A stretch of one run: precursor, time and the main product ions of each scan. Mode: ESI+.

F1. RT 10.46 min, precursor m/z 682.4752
(645.6835,1) / (662.7943,1) / (667.4493,2) / (667.6991,4) / (667.9496,4) / (668.2004,2) / (668.4503,1) / (678.7056,2) / (678.9570,8) / (679.2071,5) / (679.4581,3) / (679.7104,1) / (682.4747,100)

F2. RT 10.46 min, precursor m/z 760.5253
(711.4901,1) / (711.8252,2) / (712.1606,1) / (712.4949,1) / (740.8456,1) / (748.2501,1) / (748.5029,1) / (759.0061,2) / (760.5257,100)

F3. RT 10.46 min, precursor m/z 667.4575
(648.1163,11) / (648.4526,11) / (648.7867,6) / (649.1206,3) / (649.4521,1) / (663.7950,1) / (663.9429,1) / (664.1289,1) / (664.1907,1) / (664.4487,1) / (667.4611,100)

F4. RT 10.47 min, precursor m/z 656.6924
(117.0935,1) / (123.0444,1) / (181.0863,1) / (380.2523,1) / (380.7559,1) / (389.2537,1) / (409.2725,1) / (409.7719,1) / (438.2934,2) / (438.7956,1) / (447.2972,1) / (466.3091,1) / (467.3144,1) / (467.8187,1) / (496.3362,1) / (503.3229,1) / (505.3414,1) / (621.4348,1) / (642.4312,1) / (645.4322,2) / (645.6865,1) / (652.9417,1) / (653.1886,2) / (653.4434,2) / (653.6854,1) / (656.6922,100)

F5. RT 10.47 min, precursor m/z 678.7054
(117.0921,3) / (200.9543,2) / (380.2512,3) / (389.2568,3) / (402.2655,3) / (409.2719,2) / (409.7759,2) / (431.2865,3) / (431.7874,3) / (433.2838,3) / (438.2943,3) / (438.7969,2) / (447.3008,3) / (460.3081,2) / (460.8076,2) / (467.3146,2) / (467.8174,2) / (489.3270,3) / (496.3384,2) / (518.8563,2) / (645.4333,4) / (645.6865,7) / (645.9357,5) / (646.1890,3) / (667.4495,4) / (667.7022,3) / (678.7058,100)

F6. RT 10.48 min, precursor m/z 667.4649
(648.1194,3) / (648.4536,3) / (648.7881,2) / (649.1241,1) / (663.9453,1) / (667.4659,100)

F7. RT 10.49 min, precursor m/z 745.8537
(696.8189,2) / (697.1518,3) / (697.4854,2) / (697.8229,1) / (725.9883,2) / (726.1706,1) / (726.2390,2) / (726.4945,3) / (726.7418,1) / (726.8403,1) / (745.8528,100)

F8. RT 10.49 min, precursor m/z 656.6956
(117.0933,1) / (123.0439,1) / (313.2024,1) / (351.2314,1) / (371.2464,1) / (380.2526,2) / (389.2573,2) / (409.2729,2) / (409.7762,1) / (437.2857,1) / (438.2973,3) / (438.7961,2) / (447.3037,2) / (467.3182,3) / (467.8225,1) / (496.3392,2) / (496.8409,1) / (505.3439,1) / (525.3594,1) / (525.8597,1) / (583.4031,1) / (645.4390,3) / (645.6865,1) / (653.1881,2) / (653.4411,1) / (656.6949,100)

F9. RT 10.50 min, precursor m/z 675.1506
(117.0936,13) / (351.2328,7) / (373.2440,11) / (375.2437,9) / (380.2534,11) / (389.2571,12) / (402.2661,19) / (409.2745,20) / (431.2881,21) / (431.7888,9) / (433.2855,13) / (438.2969,20) / (438.7983,11) / (447.3033,14) / (460.3097,20) / (460.8102,10) / (467.3193,16) / (467.8181,9) / (489.3311,19) / (489.8311,9) / (491.3305,7) / (496.3408,12) / (505.3469,9) / (518.3535,13) / (525.3600,11) / (547.3726,8) / (645.4370,10) / (645.6875,9) / (645.9399,9) / (648.7871,16) / (649.1218,13) / (656.4442,66) / (656.6944,100) / (656.9451,78) / (657.1948,40) / (657.4483,12)

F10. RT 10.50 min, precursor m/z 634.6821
(90.9785,1) / (117.0925,1) / (123.0438,1) / (133.0911,1) / (158.9648,1) / (197.0804,1) / (226.9565,1) / (619.9182,1) / (620.1750,1) / (620.4194,1) / (623.4240,1) / (631.1784,3) / (631.4258,3) / (631.5870,1) / (631.6760,2) / (631.9280,1) / (632.4228,1) / (634.6814,100)

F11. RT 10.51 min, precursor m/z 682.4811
(667.4566,1) / (667.7034,1) / (667.9563,1) / (668.2079,1) / (678.7111,1) / (678.9620,2) / (679.2136,2) / (679.4666,1) / (682.4807,100)

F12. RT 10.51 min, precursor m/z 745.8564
(696.8232,1) / (697.1569,1) / (697.4937,1) / (725.9927,1) / (726.2432,2) / (726.4952,2) / (726.7448,1) / (745.8564,100)

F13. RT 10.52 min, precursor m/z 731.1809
(667.4717,1) / (682.1455,2) / (682.4805,4) / (682.8154,4) / (683.1487,2) / (683.4854,1) / (711.4944,2) / (711.8326,2) / (712.1655,1) / (714.9857,2) / (715.2347,4) / (715.4868,4) / (715.7386,2) / (715.9907,1) / (727.5013,1) / (731.1804,100)

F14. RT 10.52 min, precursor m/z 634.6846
(158.9670,1) / (197.0825,1) / (226.9563,1) / (329.1653,1) / (623.4227,1) / (631.1774,1) / (631.4271,1) / (631.6781,1) / (631.9236,1) / (634.6833,100)

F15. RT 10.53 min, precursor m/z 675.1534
(117.0937,15) / (351.2322,10) / (371.2496,10) / (373.2466,17) / (375.2455,13) / (380.2551,15) / (389.2611,14) / (402.2691,14) / (409.2762,28) / (409.7778,9) / (431.2903,30) / (431.7912,12) / (433.2873,16) / (438.2985,26) / (438.8003,13) / (447.3050,22) / (460.3121,22) / (460.8141,14) / (467.3201,24) / (467.8198,9) / (489.3338,25) / (489.8369,10) / (496.3438,19) / (496.8430,12) / (505.3483,12) / (518.3545,15) / (525.3624,15) / (547.3760,15) / (547.8787,10) / (645.4412,9) / (645.6929,9) / (656.4480,59) / (656.6978,100) / (656.9491,70) / (657.1981,39) / (657.4503,17)

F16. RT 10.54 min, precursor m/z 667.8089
(666.8030,3) / (667.1374,3) / (667.4741,94) / (667.7100,3) / (667.8090,100) / (667.9585,2) / (668.1436,65)

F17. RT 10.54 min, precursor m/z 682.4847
(667.4645,1) / (667.7078,1) / (667.9599,1) / (678.9660,2) / (679.2189,1) / (679.4693,1) / (682.4849,100)

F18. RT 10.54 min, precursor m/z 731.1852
(682.1517,1) / (682.4855,2) / (682.8187,2) / (683.1544,1) / (714.9895,1) / (715.2415,3) / (715.4919,2) / (715.7423,1) / (715.9937,1) / (731.1847,100)

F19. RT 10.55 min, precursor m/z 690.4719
(667.4741,89) / (667.8084,100) / (668.1434,64) / (668.4772,29) / (668.8119,11) / (669.1445,3)

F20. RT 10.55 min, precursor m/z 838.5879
(731.1858,1) / (745.5278,1) / (745.8596,1) / (760.2037,1) / (760.5324,1) / (760.8760,1) / (775.5420,1) / (789.5567,1) / (789.8884,1) / (790.2249,1) / (794.2233,1) / (794.5639,1) / (794.8946,1) / (823.9156,1) / (838.5878,100)

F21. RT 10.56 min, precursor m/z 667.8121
(666.8057,1) / (667.1396,2) / (667.4770,94) / (667.7142,1) / (667.8116,100) / (667.9623,1) / (668.1461,66)

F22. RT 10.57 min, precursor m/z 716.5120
(667.4778,3) / (667.8109,6) / (668.1453,5) / (668.4786,2) / (668.8165,1) / (696.8278,2) / (697.1635,2) / (697.4980,1) / (697.8311,1) / (703.9838,2) / (704.2355,3) / (704.4879,2) / (704.7374,1) / (704.9903,1) / (714.9926,12) / (716.5119,100)

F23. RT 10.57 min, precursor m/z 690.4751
(667.4772,89) / (667.8120,100) / (668.1464,64) / (668.4810,30) / (668.8151,11) / (669.1497,4)

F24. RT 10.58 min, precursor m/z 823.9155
(745.5265,1) / (745.8691,1) / (746.1989,1) / (774.8842,1) / (775.2164,1) / (775.5498,1) / (775.8842,1) / (779.8862,1) / (822.2628,2) / (823.9161,100)

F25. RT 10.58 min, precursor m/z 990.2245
(931.3239,1) / (988.7159,1) / (990.2235,100)

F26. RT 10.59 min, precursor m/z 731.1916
(682.4907,1) / (714.9965,1) / (715.2478,1) / (715.4991,1) / (731.1921,100)

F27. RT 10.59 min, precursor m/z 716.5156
(667.4817,2) / (667.8152,3) / (668.1511,2) / (668.4843,1) / (703.9900,1) / (704.2408,1) / (704.4909,1) / (704.7435,1) / (714.9969,5) / (716.5159,100)

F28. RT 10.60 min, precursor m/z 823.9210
(731.1893,1) / (775.2193,1) / (779.5562,1) / (779.8906,1) / (780.2214,1) / (822.2679,2) / (823.9206,100)

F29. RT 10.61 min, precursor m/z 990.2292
(931.3243,1) / (990.2285,100)

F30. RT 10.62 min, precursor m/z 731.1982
(715.0032,1) / (715.2525,1) / (715.5039,1) / (731.1985,100)

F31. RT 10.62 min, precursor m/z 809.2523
(731.2003,1) / (760.2171,1) / (760.5520,1) / (760.8821,1) / (806.8178,1) / (809.2513,100)

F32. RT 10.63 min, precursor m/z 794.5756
(716.5212,1) / (731.1990,1) / (745.5410,1) / (745.8749,3) / (746.2072,2) / (746.5419,1) / (774.8928,1) / (775.2283,1) / (794.5752,100)

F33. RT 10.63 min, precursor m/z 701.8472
(670.9761,1) / (671.2203,1) / (671.4756,1) / (681.9810,6) / (682.1619,4) / (682.2330,8) / (682.4866,9) / (682.7355,4) / (682.8319,2) / (682.9858,2) / (683.1647,1) / (683.2347,1) / (683.4924,1) / (699.9873,1) / (700.2368,1) / (701.8456,100)

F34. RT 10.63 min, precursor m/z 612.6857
(121.0663,1) / (123.0480,2) / (137.0634,1) / (165.0591,1) / (181.0914,1) / (195.1072,1) / (197.0871,1) / (200.9592,1) / (209.0864,1) / (223.1079,1) / (237.1216,1) / (279.1344,1) / (295.1632,1) / (325.1746,1) / (438.3042,1) / (609.3707,1) / (609.4352,1) / (609.7748,1) / (612.6864,100)

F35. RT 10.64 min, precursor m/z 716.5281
(667.8268,1) / (668.1608,1) / (682.2387,1) / (704.2540,1) / (715.0093,2) / (716.5283,100)

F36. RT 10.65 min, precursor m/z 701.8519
(670.9766,1) / (671.2297,1) / (671.4814,1) / (681.9873,4) / (682.1699,1) / (682.2379,6) / (682.4913,6) / (682.7389,3) / (682.8355,1) / (682.9899,1) / (683.2372,1) / (701.8516,100)

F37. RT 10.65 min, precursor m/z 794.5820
(745.8802,1) / (746.2168,1) / (794.5814,100)

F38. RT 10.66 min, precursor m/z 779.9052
(730.8706,2) / (731.2044,3) / (731.5370,2) / (731.8729,1) / (760.2213,1) / (760.5557,1) / (760.8943,1) / (762.5443,1) / (762.7950,1) / (763.0433,1) / (763.2938,1) / (779.9051,100)

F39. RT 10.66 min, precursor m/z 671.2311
(667.4915,21) / (667.8262,100) / (668.1606,92) / (668.4952,41) / (668.8298,16) / (669.1641,5) / (671.2303,20)

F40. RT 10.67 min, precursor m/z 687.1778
(667.4948,14) / (667.8300,13) / (668.1641,7) / (668.4995,3) / (668.8337,1) / (670.9824,6) / (671.2336,9) / (671.4850,7) / (671.7350,3) / (671.9849,2) / (672.2347,1) / (685.4844,1) / (687.1779,100)

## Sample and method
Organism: Mus musculus
MS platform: maXis
Preparation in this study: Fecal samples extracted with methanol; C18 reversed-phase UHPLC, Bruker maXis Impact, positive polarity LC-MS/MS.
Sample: material: feces; method: C18 RP-UHPLC, positive mode, maXis Impact; extract: methanol
Project: SEED Mouse Fecal
MassIVE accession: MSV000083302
